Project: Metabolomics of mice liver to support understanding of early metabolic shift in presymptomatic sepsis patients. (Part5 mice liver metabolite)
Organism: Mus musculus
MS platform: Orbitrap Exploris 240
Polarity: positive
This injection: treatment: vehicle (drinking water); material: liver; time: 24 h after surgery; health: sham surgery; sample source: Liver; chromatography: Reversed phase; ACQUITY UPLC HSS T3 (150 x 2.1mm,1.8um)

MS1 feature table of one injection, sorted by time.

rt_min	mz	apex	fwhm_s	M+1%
1.73	189.123	2.1e5	3	-
1.73	79.956	9.2e4	10	-
1.75	127.073	1.0e5	4	-
1.75	158.129	7.8e4	3	-
1.77	281.107	3.4e5	3	15
1.77	302.067	2.7e5	3	-
1.77	204.147	2.5e5	4	-
1.77	462.825	1.1e5	12	20
1.78	198.087	4.6e5	4	9
1.78	187.108	4.5e5	3	8
1.79	232.129	1.9e5	3	-
1.79	147.076	1.0e5	3	-
1.79	357.250	9.7e4	19	18
1.80	72.080	5.3e5	3	-
1.80	179.128	1.1e5	19	-
1.81	278.117	1.4e5	3	-
1.81	229.118	1.1e5	3	-
1.82	253.130	1.5e5	3	-
1.82	324.059	1.0e5	3	-
1.84	101.060	6.6e5	3	6
1.84	218.011	4.7e5	3	-
1.84	289.085	2.3e5	3	-
1.84	102.091	1.8e5	3	-
1.84	255.098	1.4e5	3	-
1.84	363.151	1.4e5	3	-
1.84	83.049	9.7e4	3	-
1.84	172.108	9.4e4	3	-
1.84	334.082	8.3e4	3	-
1.85	278.153	4.8e5	2	13
1.85	389.104	2.4e5	3	-
1.85	176.164	1.1e5	3	-
1.86	177.087	5.5e5	3	-
1.86	104.070	1.5e5	2	-
1.87	419.161	2.5e5	6	20
1.87	123.075	1.7e5	2	-
1.87	287.117	1.6e5	2	-
1.88	260.172	2.0e5	3	-
1.88	267.127	9.1e4	3	-
1.89	383.105	3.1e5	3	-
1.89	167.091	3.0e5	18	8
1.89	256.275	2.9e5	2	-
1.89	140.143	1.5e5	2	-
1.89	255.145	1.3e5	3	-
1.89	159.013	1.1e5	39	-
1.89	462.825	1.0e5	13	-
1.89	244.111	1.0e5	2	-
1.89	431.819	8.3e4	4	-
1.91	205.118	4.9e5	3	10
1.91	246.156	3.5e5	2	-
1.91	88.076	2.4e5	3	-
1.91	180.069	2.3e5	3	-
1.91	185.128	1.3e5	8	32
1.91	88.039	9.0e4	9	-
1.92	134.081	3.7e5	3	-
1.93	369.250	1.1e5	8	-
1.93	72.044	8.5e4	5	-
1.93	114.066	8.0e4	10	-
1.94	84.044	8.6e5	4	5
1.94	145.050	4.9e5	5	7
1.94	130.086	4.5e5	3	-
1.94	69.045	3.7e5	14	-
1.94	114.091	2.4e5	146	-
1.94	176.103	1.6e5	3	-
1.94	262.001	9.3e4	3	-
1.94	184.058	8.7e4	3	-
1.95	173.092	1.2e5	5	-
1.95	76.039	9.8e4	3	-
1.96	180.087	4.5e5	4	-
1.96	85.028	1.9e5	4	-
1.96	163.060	1.8e5	4	-
1.96	246.181	1.4e5	3	-
1.96	233.042	1.1e5	4	-
1.96	127.039	8.8e4	4	-
1.98	333.213	1.6e5	3	-
1.98	276.167	1.0e5	3	-
1.98	195.086	9.5e4	4	-
1.99	89.964	5.7e5	14	-
1.99	146.118	1.2e5	21	-
2.00	132.958	2.8e5	37	-
2.00	150.969	1.6e5	32	-
2.00	114.066	8.6e4	126	-
2.01	130.086	4.9e5	4	5
2.01	146.027	9.5e4	3	-
2.01	129.102	8.5e4	4	-
2.03	89.964	5.8e5	13	-
2.03	212.103	8.7e4	3	-
2.05	88.076	2.4e5	124	-
2.05	128.071	1.2e5	5	-
2.06	130.050	1.6e5	4	-
2.06	186.112	1.5e5	4	-
2.08	162.076	8.1e5	4	6
2.08	144.065	5.1e5	4	6
2.08	189.087	3.3e5	4	9
2.08	84.044	3.1e5	7	-
2.08	172.060	1.8e5	4	-
2.08	211.069	1.1e5	3	-
2.09	232.165	5.2e5	4	10
2.09	189.073	2.3e5	7	8
2.10	190.964	3.7e5	4	-
2.10	233.149	1.4e5	4	-
2.10	308.899	1.3e5	6	11
2.10	162.969	9.5e4	4	-
2.10	144.958	7.7e4	4	-
2.12	233.113	3.1e5	4	10
2.15	101.060	9.3e5	3	6
2.15	226.092	1.1e5	4	-
2.16	246.145	6.4e5	4	11
2.16	176.984	2.1e5	4	-
2.16	231.047	1.7e5	4	-
2.17	230.113	8.0e4	4	-
2.19	189.123	2.7e5	4	12
2.20	118.086	8.7e5	10	-
2.21	219.134	5.5e5	4	10
2.24	141.959	1.8e5	7	-
2.24	246.156	9.7e4	4	-
2.25	118.086	8.8e5	5	-
2.25	159.969	9.6e4	7	-
2.25	79.956	9.4e4	13	-
2.27	457.169	9.0e4	6	20
2.30	158.118	6.5e5	4	8
2.30	186.112	1.0e5	4	-
2.34	104.053	1.0e6	3	5
2.34	249.983	1.8e5	4	-
2.34	211.980	8.8e4	4	-
2.35	102.055	1.4e5	4	-
2.41	237.090	8.3e4	4	-
2.42	118.086	8.9e5	8	-
2.42	274.187	2.6e5	5	14
2.44	89.964	6.4e5	16	-
2.49	308.091	3.9e5	4	11
2.49	260.197	1.6e5	4	11
2.49	90.055	1.0e5	6	-
2.49	85.028	7.8e4	5	-
2.49	145.050	7.7e4	5	-
2.50	161.092	3.8e5	4	8
2.51	113.035	1.5e5	5	-
2.51	312.884	7.8e4	5	-
2.52	118.086	8.4e5	7	-
2.54	276.101	9.8e4	4	-
2.56	276.167	1.2e5	5	10
2.59	84.044	3.5e5	27	-
2.60	191.103	9.5e4	4	-
2.61	200.103	2.2e5	4	-
2.61	201.087	1.6e5	5	13
2.62	218.114	2.5e5	4	7
2.64	84.044	1.0e6	4	5
2.64	229.975	1.1e5	4	-
2.67	306.159	1.8e5	5	12
2.67	86.096	1.5e5	6	-
2.72	304.162	9.0e4	5	-
2.74	260.197	3.8e5	5	14
2.79	269.161	1.2e5	4	14
2.80	118.086	8.6e5	15	-
2.80	89.964	7.5e5	20	-
2.81	124.039	8.6e4	5	-
2.82	309.138	9.7e4	5	15
2.85	133.049	1.0e6	3	6
2.85	146.092	3.6e5	4	5
2.86	115.039	3.6e5	5	5
2.86	85.028	2.9e5	5	-
2.86	73.028	1.8e5	5	-
2.86	182.102	1.6e5	5	-
2.86	87.044	9.4e4	7	-
2.86	69.033	9.2e4	5	-
2.86	132.066	9.2e4	5	-
2.87	248.124	1.4e5	5	12
2.87	97.028	1.1e5	6	-
2.88	150.076	8.6e5	5	6
2.97	84.044	2.2e5	31	-
3.01	118.086	8.6e5	8	-
3.05	247.129	4.0e5	5	11
3.09	189.123	6.3e5	5	8
3.12	89.964	7.3e5	20	-
3.12	204.087	9.2e4	6	-
3.14	118.086	8.3e5	6	-
3.17	212.113	6.9e5	5	7
3.17	163.060	4.5e5	5	6
3.17	217.068	3.3e5	5	9
3.17	145.050	9.2e4	5	-
3.17	90.948	7.9e4	118	-
3.19	85.028	8.0e4	5	-
3.24	89.964	7.2e5	8	-
3.27	306.160	8.4e4	4	-
3.28	484.828	1.1e5	68	-
3.31	191.103	2.5e5	5	6
3.35	139.050	2.2e5	5	8
3.35	278.117	1.0e5	5	14
3.36	244.093	7.2e5	5	10
3.39	251.106	1.4e5	5	15
3.40	286.122	2.7e5	7	12
3.44	462.825	1.1e5	58	-
3.45	281.899	8.7e4	115	-
3.49	89.964	7.4e5	5	-
3.50	246.145	1.1e5	5	-
3.51	118.086	8.2e5	3	-
3.52	135.969	4.3e5	122	-
3.52	136.953	8.0e4	117	-
3.52	137.970	7.8e4	126	-
3.54	201.087	9.1e4	4	14
3.56	118.086	8.4e5	7	-
3.56	89.964	7.6e5	8	-
3.56	175.108	1.4e5	4	6
3.56	79.956	1.1e5	79	-
3.57	107.070	1.6e5	6	-
3.60	80.049	5.0e5	8	-
3.62	221.113	7.6e4	5	-
3.64	84.044	2.0e5	41	-
3.64	130.050	7.6e4	8	-
3.69	263.889	2.6e5	121	-
3.70	136.062	5.3e5	6	5
3.70	264.873	3.2e5	122	-
3.71	282.883	1.2e5	122	-
3.74	278.572	1.0e5	6	22
3.78	246.145	2.6e5	5	10
3.79	89.964	7.8e5	9	-
3.80	119.959	1.3e5	118	-
3.83	69.070	1.3e5	3	-
3.84	232.027	2.0e5	5	6
3.86	116.107	4.0e5	5	7
3.89	118.086	8.6e5	15	-
3.91	74.096	1.8e5	14	-
3.91	218.139	1.5e5	6	9
3.96	89.964	7.4e5	10	-
3.99	118.086	9.5e5	7	-
3.99	134.961	9.0e4	109	-
4.02	95.153	6.6e5	3	6
4.02	242.089	4.3e5	5	10
4.02	236.096	9.9e4	6	23
4.04	80.049	5.2e5	25	-
4.04	189.123	2.3e5	4	10
4.04	477.391	8.1e4	3	-
4.05	191.103	1.0e5	5	11
4.07	140.152	1.7e5	5	-
4.07	94.147	9.2e4	5	-
4.08	260.172	4.0e5	6	8
4.11	118.086	1.0e6	10	-
4.11	79.956	8.9e4	5	-
4.12	89.964	7.3e5	7	-
4.12	80.049	5.4e5	3	-
4.12	150.055	4.1e5	8	9
4.12	484.828	1.0e5	6	17
4.12	163.940	9.0e4	119	-
4.13	132.102	1.0e6	2	-
4.13	86.096	7.8e5	2	-
4.13	69.045	5.1e5	130	-
4.13	168.065	3.9e5	8	9
4.13	176.972	2.3e5	147	-
4.13	74.096	1.9e5	7	-
4.13	84.044	1.7e5	5	6
4.13	252.144	8.9e4	18	-
4.15	201.087	7.7e4	6	-
4.17	162.956	2.5e5	122	-
4.20	232.027	5.7e5	6	7
4.20	447.203	2.6e5	3	43
4.20	317.116	1.6e5	3	12
4.20	345.224	1.3e5	4	16
4.20	363.121	1.1e5	3	-
4.20	578.297	9.7e4	3	-
4.20	362.113	9.1e4	4	-
4.20	277.024	8.9e4	6	-
4.20	502.130	8.0e4	3	49
4.20	349.962	7.8e4	6	-
4.20	384.188	7.6e4	6	23
4.21	317.182	9.5e4	3	-
4.22	221.096	1.1e5	5	24
4.24	367.143	2.8e5	3	19
4.24	265.112	1.2e5	4	-
4.24	143.081	8.6e4	3	-
4.25	118.966	1.8e5	34	-
4.25	254.139	1.0e5	7	24
4.25	90.971	1.0e5	180	-
4.26	118.086	1.1e6	5	-
4.26	74.096	4.2e5	19	5
4.26	219.134	3.6e5	3	8
4.26	148.977	1.7e5	74	-
4.26	268.141	1.2e5	4	-
4.26	126.091	8.8e4	3	-
4.26	114.066	7.9e4	13	-
4.27	90.055	3.9e5	3	-
4.27	143.118	1.7e5	3	-
4.29	138.043	5.6e5	5	5
4.29	175.002	4.0e5	4	-
4.29	73.969	3.2e5	26	-
4.29	236.971	2.1e5	4	-
4.29	132.065	2.0e5	4	-
4.29	382.901	7.7e4	4	-
4.31	288.203	8.3e5	4	11
4.31	335.006	6.2e5	6	11
4.31	232.129	2.9e5	3	-
4.31	225.126	9.1e4	5	-
4.33	215.994	1.7e5	4	-
4.33	217.992	8.8e4	4	-
4.34	181.026	1.3e5	3	-
4.36	69.045	4.4e5	12	5
4.36	75.044	8.1e4	11	-
4.37	146.118	4.2e5	10	8
4.38	167.091	6.1e5	10	6
4.38	152.107	5.1e5	6	11
4.38	139.050	1.5e5	4	-
4.39	262.129	2.7e5	3	-
4.39	250.080	2.3e5	3	-
4.39	202.071	1.1e5	3	-
4.39	226.082	9.9e4	3	-
4.39	184.060	8.0e4	3	-
4.40	455.189	7.6e5	2	-
4.40	219.134	7.4e5	4	10
4.40	228.098	5.1e5	3	-
4.40	86.096	2.8e5	6	-
4.40	403.230	1.8e5	3	-
4.40	246.145	1.7e5	4	-
4.40	162.058	7.6e4	3	-
4.42	136.076	1.0e6	3	8
4.42	123.044	3.1e5	3	-
4.42	282.006	2.4e5	3	-
4.42	147.044	2.1e5	3	-
4.42	84.044	2.0e5	37	-
4.42	204.063	1.6e5	3	-
4.42	119.049	1.3e5	3	-
4.42	269.113	8.0e4	3	-
4.43	338.182	8.8e5	3	12
4.43	289.151	2.0e5	2	-
4.44	205.118	2.1e5	3	-
4.44	187.108	1.4e5	3	-
4.44	134.081	8.4e4	4	-
4.45	207.080	1.9e5	3	-
4.45	230.125	1.7e5	3	-
4.45	233.113	8.0e4	4	-
4.46	202.119	2.5e5	4	8
4.46	104.053	1.3e5	5	-
4.46	345.225	1.1e5	3	-
4.48	118.086	1.0e6	11	-
4.48	221.095	5.6e5	4	10
4.48	269.161	3.7e5	5	14
4.49	204.087	7.1e5	3	8
4.49	236.113	4.4e5	3	9
4.49	186.076	2.6e5	3	-
4.49	304.139	2.1e5	3	-
4.50	310.176	7.3e5	3	15
4.50	318.177	1.9e5	3	-
4.51	260.197	8.1e5	2	-
4.51	189.073	6.4e5	5	-
4.51	68.129	5.8e5	2	-
4.51	130.050	4.5e5	3	-
4.51	484.117	3.6e5	3	-
4.51	635.141	3.3e5	2	-
4.51	74.096	3.0e5	8	-
4.51	295.129	2.9e5	3	-
4.51	74.060	2.7e5	56	-
4.51	217.118	2.4e5	3	-
4.51	227.103	2.3e5	3	-
4.51	666.072	2.3e5	3	-
4.51	116.071	2.0e5	21	-
4.51	720.998	1.6e5	3	-
4.51	361.003	1.2e5	3	-
4.51	245.113	8.6e4	3	-
4.52	102.091	1.2e5	3	-
4.52	203.178	9.6e4	2	-
4.53	377.197	3.5e5	3	-
4.53	102.128	8.1e4	38	-
4.54	204.134	5.0e5	2	-
4.56	276.101	9.0e5	4	11
4.56	247.129	5.1e5	3	-
4.56	187.108	4.6e5	3	-
4.56	523.299	3.8e5	3	28
4.56	381.159	3.3e5	3	-
4.56	208.652	8.3e4	3	-
4.57	175.023	6.2e5	3	-
4.57	252.965	2.9e5	3	-
4.57	154.025	2.1e5	3	-
4.57	110.035	1.2e5	3	-
4.57	352.890	9.9e4	3	-
4.57	270.976	8.1e4	3	-
4.57	370.901	7.8e4	3	-
4.57	154.038	7.8e4	3	-
4.58	397.220	3.8e5	3	-
4.59	310.140	2.6e5	3	-
4.59	229.118	1.6e5	3	-
4.60	175.108	1.1e6	3	-
4.60	233.150	1.1e6	3	11
4.60	344.147	1.0e6	3	12
4.60	104.071	5.5e5	3	-
4.60	283.129	2.9e5	3	-
4.60	262.140	2.7e5	3	-
4.60	119.959	1.6e5	132	-
4.60	143.081	1.0e5	3	-
4.61	283.033	4.4e5	3	-
4.61	345.002	3.3e5	3	13
4.61	133.050	2.5e5	3	-
4.61	444.926	1.8e5	3	-
4.61	154.123	1.1e5	3	-
4.61	114.031	8.9e4	3	-
4.62	221.095	4.7e5	3	-
4.62	90.055	3.1e5	3	-
4.62	217.118	1.5e5	3	-
4.62	130.050	1.3e5	4	-
4.62	126.066	1.1e5	3	-
4.62	258.108	1.1e5	3	-
4.62	241.080	1.0e5	3	-
4.64	219.097	1.3e5	3	-
4.65	69.045	4.4e5	12	-
